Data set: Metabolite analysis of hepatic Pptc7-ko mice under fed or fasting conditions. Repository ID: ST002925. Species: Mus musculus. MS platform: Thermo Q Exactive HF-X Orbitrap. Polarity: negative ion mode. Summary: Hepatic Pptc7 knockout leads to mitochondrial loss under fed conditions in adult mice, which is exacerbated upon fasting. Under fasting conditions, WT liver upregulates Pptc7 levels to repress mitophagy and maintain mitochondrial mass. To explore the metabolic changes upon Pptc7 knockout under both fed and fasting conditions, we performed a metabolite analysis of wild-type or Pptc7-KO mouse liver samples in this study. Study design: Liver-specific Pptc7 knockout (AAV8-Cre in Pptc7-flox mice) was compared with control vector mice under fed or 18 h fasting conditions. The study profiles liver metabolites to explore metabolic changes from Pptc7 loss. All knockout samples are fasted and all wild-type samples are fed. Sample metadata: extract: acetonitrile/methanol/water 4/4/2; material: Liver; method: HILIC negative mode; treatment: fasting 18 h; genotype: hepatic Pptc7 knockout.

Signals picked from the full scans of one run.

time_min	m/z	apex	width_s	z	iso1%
12.18	122.021	1.0e6	13	-	-
12.18	633.036	1.0e6	4	-	-
12.18	225.994	9.4e5	8	-	-
12.18	442.993	8.5e5	6	-	-
12.18	127.996	8.2e5	9	-	-
12.18	278.987	7.9e5	9	-	-
12.18	374.920	7.8e5	12	-	-
12.18	364.961	7.2e5	6	-	-
12.18	456.923	6.9e5	9	-	-
12.18	440.949	6.1e5	5	-	-
12.18	307.998	5.5e5	6	-	-
12.19	345.016	1.8e6	5	-	-
12.19	282.958	1.2e6	7	-	-
12.19	263.013	1.2e6	8	-	-
12.19	358.946	1.0e6	8	-	-
12.19	276.943	1.0e6	8	-	-
12.19	427.019	9.1e5	4	-	-
12.19	171.027	6.7e5	8	-	-
12.19	299.006	5.7e5	13	-	-
12.21	91.029	9.8e5	7	-	-
12.22	141.104	1.2e6	2	-	-
12.22	154.876	1.1e6	10	-	-
12.22	155.125	8.0e5	4	-	-
12.23	141.049	1.5e6	6	-	-
12.28	156.862	8.1e5	6	-	-
12.28	146.849	5.8e5	8	-	-
12.29	148.969	7.5e5	68	-	-
12.35	91.029	1.1e6	8	-	-
12.36	387.118	1.8e6	5	1	14
12.39	141.048	6.3e5	4	-	-
12.42	243.042	7.1e5	6	-	-
12.43	221.060	3.2e6	6	1	8
12.43	202.939	1.9e6	12	1	5
12.43	337.001	8.5e5	7	1	10
12.43	330.902	8.4e5	87	-	-
12.43	76.969	6.9e5	6	-	-
12.43	274.141	6.5e5	5	1	14
12.44	103.039	1.5e6	11	-	-
12.48	253.086	4.5e6	4	1	8
12.48	133.013	1.3e6	16	-	-
12.48	130.991	1.2e6	4	-	-
12.48	275.069	7.8e5	3	-	-
12.49	136.990	1.4e6	31	-	-
12.49	125.042	1.2e6	7	-	-
12.55	174.947	2.2e6	129	-	-
12.56	112.985	6.3e5	185	-	-
12.57	136.990	1.9e6	9	-	-
12.57	124.001	1.2e6	9	-	-
12.57	84.950	9.9e5	25	-	-
12.57	218.139	6.2e5	8	1	13
12.58	76.969	7.5e5	13	-	-
12.58	141.048	5.9e5	4	-	-
12.62	133.013	1.6e6	18	-	-
12.66	96.975	1.0e6	199	-	-
12.69	116.025	1.1e6	7	1	11
12.69	74.024	1.1e6	96	-	-
12.72	136.990	1.6e6	8	-	-
12.72	103.039	1.5e6	12	-	-
12.74	127.000	1.2e6	12	-	-
12.76	141.046	5.6e5	11	-	-
12.81	140.986	1.2e6	3	-	-
12.85	124.001	1.2e6	28	-	-
12.86	172.810	1.6e6	52	-	-
12.86	141.127	5.5e5	19	-	-
12.87	154.876	1.7e6	43	-	-
12.87	155.124	1.1e6	8	-	-
12.87	173.103	8.6e5	34	-	-
12.87	146.850	7.6e5	31	-	-
12.88	295.967	4.2e6	4	-	-
12.88	222.015	4.0e6	5	-	-
12.88	373.944	1.1e6	5	-	-
12.88	313.977	8.3e5	5	-	-
12.88	355.933	7.5e5	5	1	16
12.88	391.955	7.3e5	4	-	-
12.88	303.013	6.5e5	3	-	-
12.88	237.989	6.1e5	5	-	-
12.89	133.013	1.9e6	16	-	-
12.91	127.000	9.4e5	22	-	-
12.96	103.039	1.4e6	8	-	-
12.98	124.006	8.5e5	35	-	-
13.01	116.025	1.1e6	19	-	-
13.02	103.039	1.4e6	4	-	-
13.04	95.979	8.8e5	48	-	-
13.05	154.027	9.3e5	5	-	-
13.08	116.025	1.1e6	3	-	-
13.10	103.039	1.6e6	13	-	-
13.12	140.985	9.5e5	6	-	-
13.15	116.025	1.1e6	6	-	-
13.17	234.914	5.9e5	75	-	-
13.19	84.950	1.2e6	38	-	-
13.22	124.001	7.9e5	198	-	-
13.23	130.956	5.6e5	43	-	-
13.23	155.036	5.6e5	25	-	-
13.23	423.030	5.5e5	9	-	-
13.27	116.025	1.1e6	7	-	-
13.33	76.969	9.4e5	43	-	-
13.34	124.006	7.7e5	5	-	-
13.36	116.025	1.1e6	6	-	-
13.38	194.058	5.9e5	7	-	-
13.45	133.013	1.8e6	6	-	-
13.45	84.950	1.4e6	10	-	-
13.45	252.924	1.2e6	122	-	-
13.45	155.128	7.5e5	17	-	-
13.45	232.695	7.3e5	22	-	-
13.45	173.107	6.7e5	7	-	-
13.48	155.035	5.8e5	10	-	-
13.48	247.049	9.9e5	8	-	-
13.48	230.022	8.9e5	8	-	-
13.51	136.990	2.0e6	40	-	-
13.53	116.025	1.1e6	24	-	-
13.54	84.950	1.5e6	12	-	-
13.54	116.928	8.1e5	145	-	-
13.55	124.006	1.0e6	62	-	-
13.56	103.039	1.4e6	3	-	-
13.59	95.979	1.0e6	34	-	-
13.61	154.965	6.1e5	19	-	-
13.62	136.990	1.9e6	3	-	-
13.64	155.036	6.7e5	30	-	-
13.66	133.013	1.9e6	12	-	-
13.70	95.979	1.1e6	18	-	-
13.70	76.969	1.0e6	23	-	-
13.71	141.123	5.7e5	3	-	-
13.72	84.950	1.5e6	8	-	-
13.72	172.915	5.5e5	15	-	-
13.74	103.039	1.6e6	19	-	-
13.79	136.990	2.1e6	19	-	-
13.82	116.025	1.1e6	15	-	-
13.82	76.969	8.5e5	3	-	-
13.90	192.043	9.6e5	7	-	-
13.90	155.128	7.5e5	3	-	-
13.90	173.107	7.2e5	3	-	-
13.90	155.038	6.1e5	14	-	-
13.94	84.950	1.4e6	13	-	-
13.98	120.037	1.0e6	47	-	-
13.99	133.013	1.6e6	13	-	-
14.01	76.969	9.5e5	12	-	-
14.04	140.908	8.0e5	6	-	-
14.05	154.876	1.5e6	6	-	-
14.05	172.810	1.3e6	6	-	-
14.05	155.124	7.2e5	6	-	-
14.05	232.695	6.7e5	7	-	-
14.05	474.841	6.5e5	143	-	-
14.05	173.102	6.3e5	6	-	-
14.06	96.969	2.5e6	15	-	-
14.08	84.950	1.6e6	5	-	-
14.13	154.876	1.4e6	3	-	-
14.13	172.810	1.1e6	3	-	-
14.13	155.035	5.9e5	4	-	-
14.16	95.979	1.1e6	25	-	-
14.16	76.969	1.0e6	19	-	-
14.18	140.985	1.0e6	28	-	-
14.18	172.916	6.0e5	27	-	-
14.22	103.039	1.6e6	23	1	6
14.22	84.950	1.5e6	13	-	-
14.26	415.991	5.7e5	6	-	-
14.27	78.958	2.1e6	10	-	-
14.27	133.013	1.7e6	90	1	6
14.27	191.019	6.1e5	157	-	-
14.29	194.905	1.0e6	158	-	-
14.31	96.969	2.2e6	12	-	-
14.31	74.024	7.0e5	3	-	-
14.31	136.990	2.2e6	19	-	-
14.34	82.953	4.4e6	287	-	-
14.34	154.876	1.6e6	2	-	-
14.34	172.810	1.3e6	2	-	-
14.34	140.908	8.1e5	2	-	-
14.34	155.037	6.6e5	18	-	-
14.34	155.128	6.1e5	5	-	-
14.35	232.694	6.5e5	2	-	-
14.36	154.967	6.6e5	13	-	-
14.38	128.034	1.0e6	349	-	-
14.39	103.039	1.5e6	7	-	-
14.44	155.125	9.7e5	7	-	-
14.44	173.103	8.2e5	8	-	-
14.46	124.006	1.1e6	8	-	-
14.46	136.935	5.5e5	47	-	-
14.47	76.969	9.9e5	10	-	-
14.48	95.979	1.3e6	65	-	-
14.48	116.024	1.2e6	61	-	-
14.53	136.990	2.2e6	13	-	-
14.53	96.969	2.0e6	14	-	-
14.53	120.037	9.6e5	17	-	-
14.54	134.046	1.4e6	7	-	-
14.57	155.128	5.8e5	4	-	-
14.58	134.046	1.3e6	8	-	-
14.58	337.898	5.6e5	186	-	-
14.61	76.969	9.6e5	5	-	-
14.62	68.013	6.4e5	26	-	-
14.66	136.990	2.3e6	15	1	4
14.66	84.950	1.5e6	14	-	-
14.66	140.985	1.1e6	17	-	-
14.67	124.006	9.7e5	19	-	-
14.68	103.039	1.5e6	13	-	-
14.73	91.029	1.2e6	158	-	-
14.73	470.885	9.7e5	165	-	-
14.78	76.969	1.1e6	21	-	-
14.78	155.036	7.0e5	28	-	-
14.78	172.998	6.1e5	36	-	-
14.83	155.124	1.2e6	5	-	-
14.83	173.103	9.6e5	5	-	-
